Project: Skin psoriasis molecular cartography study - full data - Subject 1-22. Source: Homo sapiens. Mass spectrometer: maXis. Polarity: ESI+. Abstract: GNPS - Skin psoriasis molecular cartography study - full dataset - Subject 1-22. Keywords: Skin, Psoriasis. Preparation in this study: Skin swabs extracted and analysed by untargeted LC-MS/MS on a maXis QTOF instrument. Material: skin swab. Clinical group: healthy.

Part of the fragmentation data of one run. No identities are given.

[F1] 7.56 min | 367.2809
x <- c(123.115, 153.097, 171.118, 175.148, 265.109, 277.292, 307.145, 333.274, 351.291, 352.326, 365.237, 367.282)
i <- c(6, 7, 5, 8, 6, 4, 4, 4, 17, 3, 4, 100)

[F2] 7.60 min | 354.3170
x <- c(101.042, 113.080, 117.074, 127.092, 131.085, 133.097, 141.111, 149.130, 155.113, 181.093, 194.160, 223.137, 225.211, 253.290, 265.203, 295.300, 313.289, 331.306, 332.303, 333.305, 336.306, 354.321)
i <- c(11, 24, 16, 13, 4, 17, 17, 13, 24, 11, 18, 16, 14, 18, 14, 14, 13, 87, 23, 15, 5, 100)

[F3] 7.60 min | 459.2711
x <- c(109.099, 123.120, 153.122, 157.100, 175.110, 185.110, 187.101, 193.161, 231.146, 245.220, 250.146, 313.164, 313.267, 316.165, 333.125, 398.261, 441.329, 441.368, 442.371, 456.284, 457.293, 459.273)
i <- c(2, 3, 2, 2, 2, 2, 2, 2, 2, 2, 2, 2, 4, 2, 6, 2, 2, 4, 2, 6, 58, 100)

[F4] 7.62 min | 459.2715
x <- c(97.065, 109.104, 115.052, 137.060, 149.021, 149.130, 174.132, 185.108, 189.144, 191.179, 193.088, 206.200, 230.148, 266.164, 315.158, 325.139, 333.137, 343.300, 385.339, 456.286, 457.291, 459.270)
i <- c(6, 5, 5, 5, 5, 5, 5, 5, 5, 5, 5, 6, 6, 5, 12, 5, 9, 5, 6, 34, 80, 100)

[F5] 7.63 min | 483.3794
x <- c(89.057, 97.104, 115.072, 128.084, 219.082, 227.128, 264.268, 275.199, 293.215, 296.163, 315.254, 339.145, 340.135, 349.131, 423.367, 438.366, 443.286, 463.417, 481.238, 481.279, 481.362, 483.375)
i <- c(5, 6, 4, 5, 5, 4, 3, 3, 3, 8, 5, 4, 3, 5, 5, 5, 3, 4, 3, 5, 27, 100)

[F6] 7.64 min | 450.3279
x <- c(89.059, 124.118, 133.080, 137.100, 141.126, 142.124, 142.143, 143.892, 149.023, 167.030, 168.038, 203.180, 275.127, 275.165, 276.164, 287.802, 293.172, 330.194, 331.313, 334.203, 366.194, 433.294)
i <- c(36, 15, 16, 17, 100, 16, 20, 13, 69, 15, 16, 21, 14, 52, 19, 14, 16, 16, 14, 20, 14, 19)

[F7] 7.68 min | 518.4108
x <- c(95.088, 112.084, 135.084, 189.116, 211.093, 227.128, 228.133, 245.138, 247.149, 256.127, 259.154, 263.166, 271.263, 313.279, 314.281, 314.303, 333.240, 441.356, 483.373, 484.376, 515.371, 516.377)
i <- c(13, 9, 14, 14, 13, 53, 29, 67, 10, 15, 10, 12, 11, 57, 20, 14, 10, 12, 100, 39, 15, 24)

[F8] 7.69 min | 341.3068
x <- c(95.089, 109.103, 113.059, 123.115, 165.171, 170.092, 191.116, 229.193, 249.260, 287.288, 296.856, 304.298, 321.313, 339.148, 339.299, 339.336, 341.310)
i <- c(15, 5, 7, 5, 12, 11, 9, 9, 5, 10, 8, 8, 3, 5, 5, 7, 100)

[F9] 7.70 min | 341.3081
x <- c(111.119, 169.158, 203.067, 213.184, 262.040, 281.116, 284.301, 305.171, 310.195, 312.325, 321.271, 322.293, 324.334, 339.292, 339.323, 341.304)
i <- c(7, 7, 7, 8, 4, 4, 15, 4, 6, 2, 3, 6, 6, 12, 2, 100)

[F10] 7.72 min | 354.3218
x <- c(97.105, 113.077, 139.992, 177.124, 245.229, 282.800, 295.286, 313.294, 314.295, 319.309, 331.301, 332.308, 339.284, 349.313, 354.322)
i <- c(5, 4, 9, 7, 3, 3, 6, 17, 4, 4, 94, 25, 5, 15, 100)

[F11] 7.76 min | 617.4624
x <- c(104.045, 125.100, 149.100, 178.117, 190.059, 193.166, 211.048, 243.069, 245.131, 307.268, 311.297, 317.175, 318.180, 319.199, 345.199, 381.296, 387.234, 499.389, 527.379, 614.419, 615.393, 617.459)
i <- c(2, 3, 2, 2, 2, 2, 2, 3, 2, 3, 5, 3, 2, 2, 2, 2, 2, 2, 2, 2, 5, 100)

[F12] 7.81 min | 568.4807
x <- c(125.102, 133.086, 169.122, 177.113, 187.150, 227.110, 227.183, 242.062, 254.096, 255.132, 265.165, 283.269, 284.154, 310.318, 311.295, 327.206, 327.294, 327.332, 527.366, 549.438, 551.443, 568.483)
i <- c(13, 18, 15, 25, 12, 15, 16, 13, 14, 13, 14, 41, 12, 17, 21, 12, 12, 22, 18, 15, 62, 100)

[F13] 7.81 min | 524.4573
x <- c(95.088, 123.078, 133.085, 151.115, 165.093, 175.148, 181.082, 187.154, 193.066, 201.162, 233.190, 261.166, 269.226, 283.175, 311.302, 407.339, 467.364, 507.428, 508.432, 521.323, 521.374, 524.454)
i <- c(18, 18, 39, 17, 20, 27, 16, 38, 14, 16, 18, 16, 28, 16, 45, 18, 56, 100, 36, 17, 35, 79)

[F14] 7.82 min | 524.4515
x <- c(95.089, 115.076, 119.092, 151.104, 175.152, 177.111, 193.161, 195.137, 221.143, 235.171, 236.122, 251.123, 269.136, 291.212, 347.276, 352.262, 463.421, 467.347, 507.434, 508.447, 509.435, 524.458)
i <- c(24, 16, 17, 12, 27, 75, 12, 13, 16, 21, 16, 15, 14, 13, 12, 15, 13, 26, 100, 18, 14, 63)

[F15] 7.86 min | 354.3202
x <- c(111.120, 129.073, 131.084, 132.086, 147.080, 159.983, 182.088, 216.109, 221.233, 231.126, 253.292, 254.291, 261.228, 281.109, 313.296, 314.292, 331.302, 332.301, 333.297, 333.322, 349.312, 354.321)
i <- c(5, 8, 6, 8, 6, 8, 7, 5, 9, 9, 7, 8, 7, 10, 17, 10, 84, 11, 5, 6, 7, 100)

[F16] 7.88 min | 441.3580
x <- c(111.037, 127.144, 137.063, 137.131, 163.117, 165.132, 169.128, 170.107, 185.127, 187.142, 189.165, 231.198, 239.239, 261.119, 301.257, 311.267, 333.293, 371.299, 407.367, 421.337, 439.401, 441.355)
i <- c(2, 3, 2, 2, 2, 2, 2, 2, 2, 2, 2, 2, 2, 3, 2, 2, 3, 2, 2, 2, 2, 100)

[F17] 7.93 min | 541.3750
x <- c(87.048, 105.055, 105.067, 145.104, 147.114, 156.957, 163.131, 167.036, 193.128, 215.033, 223.100, 243.125, 253.083, 271.259, 275.114, 322.232, 353.301, 391.355, 500.287, 539.415, 539.463, 541.375)
i <- c(7, 6, 6, 7, 4, 4, 4, 4, 5, 6, 5, 6, 4, 5, 8, 5, 6, 4, 4, 8, 4, 100)

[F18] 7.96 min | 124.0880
x <- c(123.094, 124.036, 124.087, 124.145)
i <- c(5, 25, 100, 2)

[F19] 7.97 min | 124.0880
x <- c(123.093, 123.522, 124.037, 124.087)
i <- c(8, 1, 26, 100)

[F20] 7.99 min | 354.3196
x <- c(95.009, 117.072, 181.180, 190.167, 196.217, 229.203, 265.142, 267.280, 273.223, 279.155, 284.292, 285.179, 287.141, 299.126, 313.287, 325.319, 331.303, 331.357, 332.305, 333.312, 349.267, 354.320)
i <- c(6, 11, 5, 7, 7, 6, 6, 7, 6, 6, 11, 5, 6, 5, 16, 6, 100, 5, 37, 6, 6, 60)

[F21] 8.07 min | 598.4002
x <- c(97.026, 133.087, 137.130, 157.128, 170.197, 175.116, 177.116, 221.133, 223.129, 250.266, 253.294, 274.120, 327.204, 333.183, 359.230, 515.359, 530.400, 569.319, 587.401, 587.427, 596.428, 598.401)
i <- c(20, 52, 25, 20, 21, 24, 21, 26, 20, 22, 19, 21, 20, 32, 22, 21, 21, 23, 22, 25, 25, 100)

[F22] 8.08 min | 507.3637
x <- c(107.086, 109.103, 111.108, 120.107, 123.041, 167.103, 195.100, 209.079, 215.005, 239.248, 251.125, 268.150, 311.300, 312.308, 313.276, 389.307, 425.324, 449.313, 470.301, 489.408, 505.348, 507.366)
i <- c(8, 11, 6, 7, 6, 5, 15, 6, 8, 4, 5, 5, 20, 5, 13, 5, 5, 5, 4, 5, 9, 100)

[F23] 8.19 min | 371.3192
x <- c(111.044, 112.048, 129.055, 147.064, 148.070, 152.194, 259.192, 260.197, 294.290, 295.170, 351.299, 353.247, 369.429, 371.316)
i <- c(13, 11, 55, 100, 14, 2, 26, 6, 12, 11, 7, 14, 18, 7)

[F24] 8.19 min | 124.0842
x <- c(109.072, 124.088)
i <- c(3, 100)

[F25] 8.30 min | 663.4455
x <- c(87.046, 167.110, 169.131, 175.137, 181.090, 222.097, 227.130, 227.200, 235.152, 352.143, 377.361, 407.210, 425.335, 447.340, 459.290, 476.344, 503.275, 505.349, 549.376, 646.355, 661.461, 663.442)
i <- c(5, 5, 5, 6, 5, 6, 4, 5, 6, 5, 6, 12, 7, 7, 5, 5, 5, 9, 4, 4, 16, 100)

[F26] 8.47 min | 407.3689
x <- c(95.085, 105.071, 109.103, 111.082, 121.110, 133.105, 137.135, 145.104, 149.024, 149.134, 161.133, 163.150, 173.142, 189.158, 191.178, 199.148, 203.176, 215.174, 245.231, 324.276, 405.345, 407.371)
i <- c(34, 22, 19, 25, 22, 19, 24, 19, 19, 36, 19, 31, 18, 33, 20, 27, 31, 16, 17, 17, 23, 100)

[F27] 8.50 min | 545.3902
x <- c(95.061, 102.070, 125.067, 129.059, 176.139, 185.114, 194.056, 219.117, 265.084, 303.266, 325.197, 385.185, 389.224, 389.256, 391.240, 405.242, 405.495, 406.238, 406.266, 543.390, 543.423, 545.396)
i <- c(3, 2, 2, 2, 2, 2, 2, 2, 28, 3, 2, 3, 2, 2, 4, 12, 2, 4, 2, 3, 3, 100)

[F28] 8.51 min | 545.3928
x <- c(101.069, 103.049, 125.084, 175.008, 185.116, 186.118, 193.133, 233.176, 265.084, 266.088, 277.184, 315.203, 375.179, 405.238, 406.239, 407.248, 408.249, 441.300, 442.304, 529.379, 543.379, 545.393)
i <- c(2, 1, 2, 2, 9, 2, 1, 1, 24, 7, 2, 1, 2, 29, 7, 2, 1, 2, 3, 2, 2, 100)

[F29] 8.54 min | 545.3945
x <- c(95.091, 128.068, 135.122, 185.115, 186.118, 187.123, 197.138, 261.078, 265.082, 266.088, 276.158, 278.051, 285.259, 363.023, 381.346, 405.240, 406.248, 407.242, 413.280, 529.339, 531.374, 545.395)
i <- c(1, 1, 1, 13, 1, 1, 1, 1, 33, 1, 1, 1, 1, 1, 1, 32, 10, 3, 1, 1, 1, 100)

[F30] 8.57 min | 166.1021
x <- c(120.083, 124.088, 125.069)
i <- c(14, 100, 15)

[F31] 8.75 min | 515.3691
x <- c(95.060, 98.076, 119.088, 121.102, 151.108, 173.128, 175.150, 179.075, 189.158, 192.183, 203.184, 204.180, 235.130, 256.217, 263.201, 287.157, 295.124, 371.298, 431.355, 454.384, 513.393, 515.367)
i <- c(10, 14, 9, 18, 15, 22, 11, 10, 9, 10, 31, 17, 11, 11, 15, 20, 10, 12, 13, 12, 54, 100)

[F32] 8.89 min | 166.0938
x <- c(124.085, 125.067, 150.069, 152.009)
i <- c(100, 13, 9, 17)

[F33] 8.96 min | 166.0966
x <- c(108.068, 122.083, 124.085, 125.081, 149.076, 166.099)
i <- c(9, 6, 15, 9, 6, 100)

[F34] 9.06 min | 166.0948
x <- c(124.042, 124.088, 125.072, 149.071, 149.096, 166.097)
i <- c(2, 17, 2, 2, 4, 100)

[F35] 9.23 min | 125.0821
x <- c(124.036, 124.087, 124.875, 125.089)
i <- c(3, 100, 1, 17)

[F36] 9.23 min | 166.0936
x <- c(124.084, 125.093, 126.076, 126.101, 150.073)
i <- c(100, 39, 47, 11, 39)

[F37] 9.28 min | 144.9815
x <- c(85.036, 103.958, 104.046, 121.966, 122.968, 129.031, 144.983)
i <- c(13, 6, 26, 100, 9, 5, 69)

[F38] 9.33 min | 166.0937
x <- c(124.086, 125.072, 125.126, 148.089)
i <- c(100, 48, 6, 19)

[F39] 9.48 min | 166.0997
x <- c(120.080, 121.089, 123.091, 124.087, 124.946, 125.072, 148.083, 151.096, 166.098)
i <- c(3, 3, 2, 17, 1, 2, 2, 2, 100)

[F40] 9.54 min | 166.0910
x <- c(124.086, 125.087, 125.109)
i <- c(100, 26, 41)

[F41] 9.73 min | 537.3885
x <- c(169.034, 177.110, 208.894, 275.092, 282.283, 284.153, 299.310, 326.832, 332.245, 335.193, 363.149, 408.788, 426.793, 465.987, 468.278, 489.805, 497.285, 517.406, 535.346, 535.396, 535.537, 537.396)
i <- c(1, 1, 1, 1, 1, 1, 1, 1, 1, 1, 1, 1, 1, 1, 1, 1, 1, 1, 1, 1, 1, 100)

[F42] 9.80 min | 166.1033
x <- c(124.087, 125.072, 148.093)
i <- c(100, 60, 19)
